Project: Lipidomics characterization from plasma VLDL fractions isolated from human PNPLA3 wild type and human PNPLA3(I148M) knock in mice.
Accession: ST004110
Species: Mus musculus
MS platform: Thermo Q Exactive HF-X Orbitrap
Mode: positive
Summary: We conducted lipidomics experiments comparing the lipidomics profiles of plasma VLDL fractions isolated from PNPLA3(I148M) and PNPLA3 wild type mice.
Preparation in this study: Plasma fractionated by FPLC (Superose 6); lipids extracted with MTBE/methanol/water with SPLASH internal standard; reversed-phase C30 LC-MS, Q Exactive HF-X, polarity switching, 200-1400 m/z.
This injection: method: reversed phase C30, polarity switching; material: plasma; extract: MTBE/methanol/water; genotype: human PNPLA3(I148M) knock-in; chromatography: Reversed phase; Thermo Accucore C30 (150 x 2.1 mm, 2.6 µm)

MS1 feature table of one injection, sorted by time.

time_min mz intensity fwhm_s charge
20.41 458.339 9.3e4 8 -
20.43 475.393 1.5e5 11 -
20.43 518.260 1.4e5 18 -
20.43 285.192 1.2e5 8 -
20.44 265.127 1.6e5 32 -
20.44 686.656 1.3e5 61 -
20.44 740.702 1.2e5 14 -
20.46 243.170 1.4e5 7 -
20.46 667.663 1.3e5 24 -
20.46 222.171 1.3e5 20 -
20.46 252.145 1.2e5 6 -
20.46 706.594 1.2e5 20 -
20.46 476.307 1.2e5 6 -
20.47 219.145 2.8e5 243 -
20.47 214.050 1.4e5 15 -
20.47 549.537 1.3e5 14 -
20.47 299.219 1.1e5 10 -
20.48 286.238 1.4e5 25 -
20.48 559.556 1.3e5 9 -
20.48 746.563 1.0e5 6 -
20.50 953.898 2.0e5 5 -
20.50 931.917 2.0e5 6 -
20.50 272.970 1.9e5 213 -
20.50 240.190 1.6e5 7 -
20.50 477.478 1.5e5 19 -
20.50 248.112 1.4e5 61 -
20.50 257.172 1.4e5 22 -
20.50 325.260 1.3e5 8 -
20.50 339.250 1.2e5 10 -
20.50 304.121 1.1e5 7 -
20.51 269.161 2.0e5 277 -
20.51 925.726 2.0e5 3 -
20.51 280.176 2.0e5 245 -
20.51 951.885 1.6e5 4 -
20.51 204.124 1.4e5 23 -
20.51 293.197 1.4e5 28 -
20.51 323.219 1.4e5 22 -
20.51 267.144 1.3e5 16 -
20.51 743.677 1.3e5 28 -
20.51 216.146 1.2e5 15 -
20.51 859.761 1.2e5 19 -
20.51 295.090 1.1e5 6 -
20.53 744.674 1.8e5 100 -
20.53 740.578 1.7e5 93 -
20.53 336.202 1.1e5 9 -
20.53 362.303 9.7e4 5 -
20.54 483.272 1.6e5 76 -
20.56 628.500 1.4e5 8 -
20.56 419.315 1.3e5 11 -
20.56 265.126 1.2e5 14 -
20.57 279.158 1.2e5 4 -
20.59 476.307 1.5e5 7 -
20.59 518.260 1.3e5 4 -
20.59 590.607 1.3e5 5 -
20.59 667.663 1.3e5 18 -
20.60 201.123 1.3e5 7 -
20.60 341.230 1.3e5 11 -
20.60 230.175 1.2e5 4 -
20.60 235.191 1.2e5 20 -
20.60 233.154 1.2e5 6 -
20.62 430.364 1.4e5 32 -
20.62 381.340 1.4e5 9 -
20.63 466.376 1.6e5 11 -
20.63 210.098 1.5e5 34 -
20.63 212.139 1.4e5 16 -
20.65 351.330 2.1e5 330 -
20.65 496.385 1.5e5 127 -
20.65 309.167 1.4e5 13 -
20.65 353.230 1.2e5 5 -
20.65 294.228 1.1e5 12 -
20.66 589.603 2.8e5 87 -
20.66 237.133 2.5e5 320 -
20.66 385.293 2.3e5 282 -
20.66 360.324 1.7e5 47 -
20.66 746.661 1.5e5 35 -
20.66 281.234 1.2e5 27 -
20.66 269.211 1.1e5 13 -
20.66 251.125 1.1e5 4 -
20.66 296.171 1.0e5 9 -
20.67 220.106 1.4e5 31 -
20.67 271.176 1.4e5 26 -
20.67 262.050 1.3e5 17 -
20.67 717.723 1.1e5 6 -
20.69 308.243 2.3e5 93 -
20.69 901.726 1.8e5 3 -
20.69 723.521 1.1e5 8 -
20.69 285.192 1.0e5 15 -
20.70 339.139 3.3e5 161 -
20.70 204.124 1.3e5 6 -
20.70 633.630 1.1e5 5 -
20.72 378.321 1.7e5 11 -
20.72 293.172 1.3e5 46 -
20.73 341.112 1.8e5 52 -
20.73 320.256 1.6e5 97 -
20.73 438.228 1.3e5 7 -
20.73 258.156 1.3e5 24 -
20.73 815.717 1.2e5 12 -
20.73 222.171 1.2e5 15 -
20.73 233.101 1.0e5 6 -
20.75 282.118 2.0e5 162 -
20.75 432.238 1.5e5 37 -
20.75 218.108 1.2e5 14 -
20.75 241.070 1.1e5 16 -
20.75 440.314 1.1e5 14 -
20.76 266.223 1.2e5 11 -
20.78 615.488 1.9e5 37 -
20.78 851.711 1.8e5 5 -
20.78 794.724 1.5e5 8 -
20.78 393.297 1.1e5 7 -
20.79 542.427 1.8e5 192 -
20.79 329.157 1.3e5 7 -
20.81 820.739 2.5e5 12 1
20.81 665.599 2.2e5 138 -
20.81 279.144 1.7e5 47 -
20.81 369.261 1.3e5 7 -
20.81 304.121 1.2e5 18 -
20.81 286.134 1.2e5 14 -
20.82 969.824 2.5e5 5 -
20.82 240.108 1.6e5 7 -
20.82 590.607 1.1e5 6 -
20.82 235.191 1.1e5 11 -
20.84 409.198 2.0e5 86 -
20.84 293.209 1.6e5 6 -
20.84 252.145 1.4e5 11 -
20.84 440.385 1.2e5 18 -
20.85 740.578 2.1e5 31 -
20.85 338.217 1.9e5 171 -
20.85 263.187 1.3e5 4 -
20.85 235.118 1.3e5 18 -
20.85 668.618 1.3e5 21 -
20.85 240.190 1.2e5 13 -
20.86 420.332 1.7e5 297 -
20.86 325.260 1.5e5 28 -
20.86 335.219 1.4e5 26 -
20.86 730.656 1.4e5 8 -
20.86 267.143 1.3e5 11 -
20.86 293.197 1.3e5 14 -
20.88 323.145 2.0e5 318 -
20.88 278.269 1.5e5 36 -
20.88 248.112 1.4e5 24 -
20.88 211.169 1.2e5 5 -
20.89 313.117 2.3e5 168 -
20.89 787.687 1.6e5 18 -
20.89 210.085 1.6e5 34 -
20.89 628.499 1.4e5 7 -
20.89 339.214 1.3e5 27 -
20.91 356.285 1.9e5 301 -
20.91 210.179 1.4e5 32 -
20.91 245.161 1.4e5 12 -
20.92 443.334 3.2e5 453 -
20.92 372.280 1.8e5 19 -
20.92 215.175 1.7e5 49 -
20.92 969.891 1.4e5 18 -
20.94 948.802 2.5e5 6 -
20.94 661.662 2.0e5 94 -
20.94 251.125 1.5e5 16 -
20.94 249.133 1.5e5 7 -
20.95 761.671 2.4e5 54 -
20.95 287.147 2.2e5 223 -
20.95 927.742 1.6e5 4 -
20.95 408.332 1.6e5 21 -
20.95 384.347 1.5e5 15 -
20.95 337.160 1.5e5 11 -
20.95 321.264 1.4e5 23 -
20.95 392.288 1.3e5 12 -
20.95 771.668 1.2e5 4 -
20.97 746.661 2.1e5 25 -
20.97 240.171 1.9e5 190 -
20.97 518.260 1.4e5 21 -
20.98 770.690 2.4e5 87 -
20.98 644.495 1.7e5 11 -
20.98 297.167 1.6e5 187 -
20.98 329.157 1.3e5 9 -
20.98 477.478 1.3e5 12 -
20.98 275.147 1.3e5 11 -
20.98 228.146 1.2e5 18 -
21.00 896.771 2.2e5 4 -
21.00 430.364 2.0e5 16 -
21.00 278.160 1.8e5 49 -
21.00 323.183 1.8e5 11 -
21.00 279.158 1.8e5 16 -
21.00 378.321 1.5e5 9 -
21.00 294.228 1.2e5 11 -
21.00 476.307 1.1e5 10 -
21.01 850.674 2.1e5 5 -
21.01 221.101 2.1e5 196 -
21.01 751.633 1.9e5 143 -
21.01 233.101 1.4e5 13 -
21.01 743.678 1.4e5 12 -
21.01 276.157 1.4e5 8 -
21.01 444.187 1.4e5 17 -
21.01 689.643 1.2e5 7 -
21.01 339.250 1.1e5 5 -
21.03 860.769 2.4e5 10 -
21.03 320.256 1.7e5 8 -
21.03 266.148 1.6e5 32 -
21.03 301.126 1.6e5 11 -
21.03 645.666 1.5e5 33 -
21.03 409.372 1.4e5 8 -
21.03 499.404 1.3e5 15 -
21.03 211.144 1.2e5 7 -
21.04 437.193 2.4e5 108 -
21.04 381.150 2.0e5 176 -
21.04 204.160 1.8e5 265 -
21.04 220.106 1.7e5 25 -
21.04 214.180 1.7e5 61 -
21.04 286.238 1.5e5 11 -
21.04 341.230 1.4e5 11 -
21.05 762.709 2.3e5 5 -
21.05 263.149 1.9e5 157 -
21.05 406.293 1.6e5 116 -
21.05 406.311 1.5e5 4 -
21.05 281.172 1.4e5 15 -
21.05 688.521 1.3e5 12 -
21.07 340.332 2.0e5 113 -
21.07 407.335 1.7e5 42 -
21.07 373.183 1.7e5 48 -
21.07 257.172 1.2e5 7 -
21.08 766.718 2.1e5 102 -
21.08 444.324 1.9e5 93 -
21.08 814.715 1.7e5 45 -
21.08 875.756 1.7e5 8 -
21.08 241.070 1.4e5 16 -
21.10 231.120 1.9e5 325 -
21.10 691.612 1.5e5 5 -
21.11 364.305 1.4e5 8 -
21.13 294.155 2.3e5 257 -
21.13 243.182 1.7e5 73 -
21.13 765.720 1.6e5 31 -
21.14 453.398 1.8e5 206 -
21.16 244.140 2.0e5 64 -
21.17 791.689 2.8e5 16 -
21.17 748.524 2.8e5 117 -
21.17 221.176 2.4e5 350 -
21.17 452.358 2.2e5 170 -
21.17 212.176 2.1e5 87 -
21.17 837.590 1.9e5 7 -
21.19 647.627 3.1e5 30 -
21.19 455.377 2.9e5 67 -
21.19 717.724 2.6e5 17 -
21.19 914.854 2.4e5 6 -
21.19 327.178 2.4e5 42 -
21.19 309.130 2.4e5 72 -
21.19 270.142 2.3e5 160 -
21.19 420.332 2.1e5 10 -
21.19 675.659 2.1e5 73 -
21.19 255.218 2.1e5 21 -
21.19 310.112 1.6e5 14 -
21.20 569.541 3.3e5 4 -
21.20 925.864 3.3e5 6 -
21.20 870.826 3.1e5 5 -
21.20 248.135 2.8e5 71 -
21.20 812.768 2.1e5 4 -
21.21 949.801 3.3e5 7 -
21.21 295.249 2.6e5 27 -
21.21 212.159 2.6e5 84 -
21.21 307.249 2.5e5 25 -
21.21 288.253 2.4e5 36 -
21.23 752.521 3.1e5 24 -
21.23 924.802 2.9e5 5 -
21.23 785.689 2.6e5 15 -
21.23 343.224 2.0e5 189 -
21.24 248.124 2.6e5 253 -
21.24 311.183 2.1e5 23 -
21.24 533.541 2.0e5 48 -
21.24 329.157 1.7e5 49 -
21.24 277.202 1.6e5 10 -
21.26 378.321 1.5e5 12 -
21.27 213.171 2.0e5 29 -
21.27 669.629 1.9e5 30 -
21.27 227.070 1.9e5 15 -
21.27 364.305 1.8e5 12 -
21.27 725.687 1.7e5 7 -
21.27 279.158 1.7e5 8 -
21.29 617.635 2.7e5 81 -
21.29 796.739 2.2e5 6 -
21.29 241.070 1.7e5 8 -
21.29 661.662 1.6e5 10 -
21.29 335.219 1.5e5 8 -
21.30 313.117 2.5e5 91 -
21.30 249.156 1.6e5 19 -
21.30 217.120 1.3e5 18 -
21.32 853.728 2.9e5 10 1
21.32 689.644 1.3e5 5 -
21.32 218.108 1.1e5 6 -
21.33 301.162 2.3e5 90 -
21.33 739.704 1.3e5 8 -
21.35 341.193 1.3e5 9 -
21.35 371.102 1.1e5 12 -
21.36 815.717 1.6e5 24 -
21.36 335.978 1.4e5 8 -
21.38 990.866 2.2e5 88 -
21.38 667.663 1.5e5 8 -
21.38 272.186 1.4e5 8 -
21.38 429.319 1.4e5 13 -
21.38 327.300 1.1e5 5 -
21.38 447.345 1.1e5 5 -
21.39 243.157 2.1e5 69 -
21.39 268.140 1.7e5 38 -
21.42 367.336 3.0e5 6 -
21.42 794.700 2.9e5 6 -
21.42 722.657 2.0e5 6 -
21.42 477.478 1.7e5 12 -
21.42 339.214 1.3e5 5 -
21.44 252.181 1.6e5 38 -
21.44 859.761 1.5e5 13 -
21.44 263.187 1.5e5 20 -
21.44 286.134 1.3e5 6 -
21.44 810.753 1.2e5 12 -
21.45 862.787 2.4e5 9 -
21.45 469.393 1.8e5 66 -
21.45 600.468 1.7e5 17 -
21.45 549.537 1.4e5 20 -
21.45 216.146 1.0e5 5 -
21.46 228.146 1.6e5 18 -
21.46 313.198 1.5e5 20 -
21.46 201.123 1.4e5 12 -
21.46 354.285 1.4e5 13 -
21.46 281.233 1.3e5 11 -
21.46 615.487 1.3e5 12 -
21.46 251.125 1.3e5 8 -
21.46 257.114 1.3e5 5 -
21.48 799.650 1.8e5 5 -
21.49 231.120 2.0e5 93 -
21.49 916.833 1.8e5 8 -
21.49 323.183 1.7e5 5 -
21.49 245.161 1.3e5 8 -
21.49 295.090 1.3e5 9 -
21.49 215.139 1.1e5 6 -
21.51 414.270 1.8e5 19 -
21.51 230.175 1.2e5 6 -
21.51 368.316 1.0e5 7 -
21.53 207.149 1.6e5 19 -
21.54 254.161 1.1e5 9 -
21.55 385.293 1.9e5 89 -
21.55 264.181 1.5e5 23 -
21.55 619.596 1.4e5 8 -
21.55 241.069 1.4e5 11 -
21.55 258.156 1.4e5 8 -
21.57 224.841 1.7e5 5 -
21.57 561.572 1.5e5 19 -
21.57 242.125 1.2e5 13 -
21.58 453.398 1.7e5 19 -
21.58 563.533 1.4e5 11 -
21.58 229.105 1.2e5 9 -
21.58 257.172 1.2e5 7 -
21.58 275.147 1.1e5 10 -
21.60 283.224 3.3e5 345 -
21.60 926.817 2.6e5 5 -
21.60 365.192 1.6e5 75 -
21.60 745.756 1.5e5 12 -
21.60 229.191 1.4e5 7 -
21.61 728.618 3.1e5 6 -
21.61 794.700 2.4e5 4 -
21.61 722.657 2.3e5 4 -
21.61 740.702 2.1e5 21 -
21.61 689.693 1.9e5 50 -
21.61 740.578 1.6e5 27 -
21.63 311.145 1.8e5 43 -
21.63 240.153 1.5e5 6 -
21.63 279.157 1.4e5 11 -
21.64 973.855 3.0e5 7 1
21.64 283.187 1.7e5 46 -
21.66 224.150 1.6e5 19 -
21.67 277.202 1.6e5 17 -
21.67 212.139 1.4e5 21 -
21.69 325.260 1.4e5 12 -
21.69 235.118 1.3e5 21 -
21.70 855.742 2.0e5 6 -
21.70 378.321 1.8e5 32 -
21.70 584.474 1.8e5 43 -
21.70 309.167 1.5e5 9 -
21.70 364.305 1.4e5 12 -
21.70 265.003 1.3e5 13 -
21.70 341.193 1.2e5 18 -
21.71 293.209 1.6e5 19 -
21.71 210.098 1.5e5 20 -
21.73 297.167 1.7e5 22 -
21.73 600.469 1.7e5 64 -
21.73 337.160 1.3e5 5 -
21.73 288.253 1.2e5 5 -
21.73 243.170 1.0e5 4 -
21.74 261.196 1.8e5 48 -
21.74 420.332 1.7e5 43 -
21.74 311.183 1.5e5 18 -
21.74 791.690 1.4e5 17 -
21.74 446.342 9.9e4 6 -
21.76 705.591 2.5e5 89 -
21.76 276.119 2.2e5 247 -
21.76 207.149 1.6e5 47 -
21.76 225.207 1.6e5 11 -
21.76 646.669 1.5e5 11 -
21.76 702.537 1.5e5 18 -
21.76 381.340 1.4e5 12 -
21.76 267.143 1.3e5 15 -
21.76 227.070 1.3e5 5 -
21.76 618.639 1.2e5 8 -
21.77 227.187 2.2e5 76 -
21.77 563.534 2.0e5 19 -
21.77 224.842 1.7e5 24 -
